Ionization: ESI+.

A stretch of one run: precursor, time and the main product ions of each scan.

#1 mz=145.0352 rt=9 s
• mz=84.960 rel=100.0
• mz=122.019 rel=26.1
• mz=102.970 rel=24.0
• mz=121.966 rel=14.2
• mz=120.981 rel=11.8
• mz=99.044 rel=3.7
• mz=56.965 rel=3.5
• mz=97.008 rel=2.0
• mz=62.930 rel=2.0
• mz=85.963 rel=2.0

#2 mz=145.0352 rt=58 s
• mz=84.960 rel=100.0
• mz=122.019 rel=34.2
• mz=102.970 rel=24.3
• mz=120.981 rel=11.8
• mz=121.966 rel=8.6
• mz=99.044 rel=4.6
• mz=97.008 rel=3.6
• mz=86.097 rel=3.4
• mz=56.965 rel=3.4
• mz=85.963 rel=2.6

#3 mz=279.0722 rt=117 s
• mz=233.067 rel=100.0
• mz=180.041 rel=39.9
• mz=164.046 rel=28.7
• mz=208.036 rel=24.2
• mz=261.062 rel=12.0
• mz=70.065 rel=10.9
• mz=204.044 rel=10.8
• mz=149.024 rel=10.2
• mz=84.081 rel=8.7
• mz=86.097 rel=6.6

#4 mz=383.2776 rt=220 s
• mz=383.278 rel=100.0
• mz=84.081 rel=3.3
• mz=121.101 rel=2.3
• mz=137.910 rel=2.3

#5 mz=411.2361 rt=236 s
• mz=411.236 rel=100.0
• mz=177.055 rel=16.5
• mz=393.224 rel=16.2
• mz=151.076 rel=8.9
• mz=81.070 rel=6.3
• mz=70.066 rel=5.9
• mz=277.217 rel=5.5
• mz=357.878 rel=4.7
• mz=86.097 rel=4.6
• mz=84.081 rel=4.4

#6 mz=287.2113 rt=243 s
• mz=58.066 rel=100.0
• mz=287.212 rel=35.8
• mz=244.170 rel=19.4
• mz=242.155 rel=6.8
• mz=216.139 rel=6.6

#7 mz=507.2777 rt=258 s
• mz=355.263 rel=100.0
• mz=356.267 rel=53.1
• mz=373.274 rel=43.6
• mz=374.277 rel=22.3
• mz=213.164 rel=7.5
• mz=159.117 rel=5.4
• mz=337.253 rel=4.6
• mz=145.101 rel=4.5
• mz=357.270 rel=4.4
• mz=107.086 rel=4.1

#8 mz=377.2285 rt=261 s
• mz=377.230 rel=100.0
• mz=359.225 rel=10.9
• mz=359.271 rel=10.8
• mz=93.070 rel=10.0
• mz=126.023 rel=9.6
• mz=137.046 rel=8.7
• mz=342.243 rel=8.0
• mz=72.081 rel=7.4
• mz=157.798 rel=7.1
• mz=187.797 rel=7.0

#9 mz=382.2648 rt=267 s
• mz=382.267 rel=100.0
• mz=109.102 rel=10.6
• mz=95.086 rel=10.6
• mz=290.861 rel=10.5
• mz=274.326 rel=9.8
• mz=101.022 rel=9.7
• mz=81.070 rel=9.4
• mz=69.070 rel=8.3
• mz=90.009 rel=8.3

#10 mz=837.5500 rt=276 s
• mz=429.261 rel=100.0
• mz=430.265 rel=78.1
• mz=431.273 rel=26.3
• mz=72.081 rel=1.9
• mz=86.096 rel=1.7
• mz=447.270 rel=1.6
• mz=70.066 rel=1.6
• mz=716.672 rel=1.4
• mz=77.984 rel=1.3

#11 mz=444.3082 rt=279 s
• mz=444.313 rel=100.0
• mz=95.086 rel=11.4
• mz=138.091 rel=9.9
• mz=394.920 rel=8.1
• mz=130.050 rel=7.9
• mz=86.879 rel=7.7
• mz=107.050 rel=7.1
• mz=311.148 rel=7.1
• mz=109.101 rel=6.7
• mz=316.095 rel=6.7

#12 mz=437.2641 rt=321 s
• mz=437.264 rel=100.0
• mz=95.085 rel=11.2
• mz=159.117 rel=10.3
• mz=107.086 rel=9.6
• mz=392.844 rel=8.5
• mz=142.013 rel=8.4
• mz=161.097 rel=7.7
• mz=198.075 rel=7.4
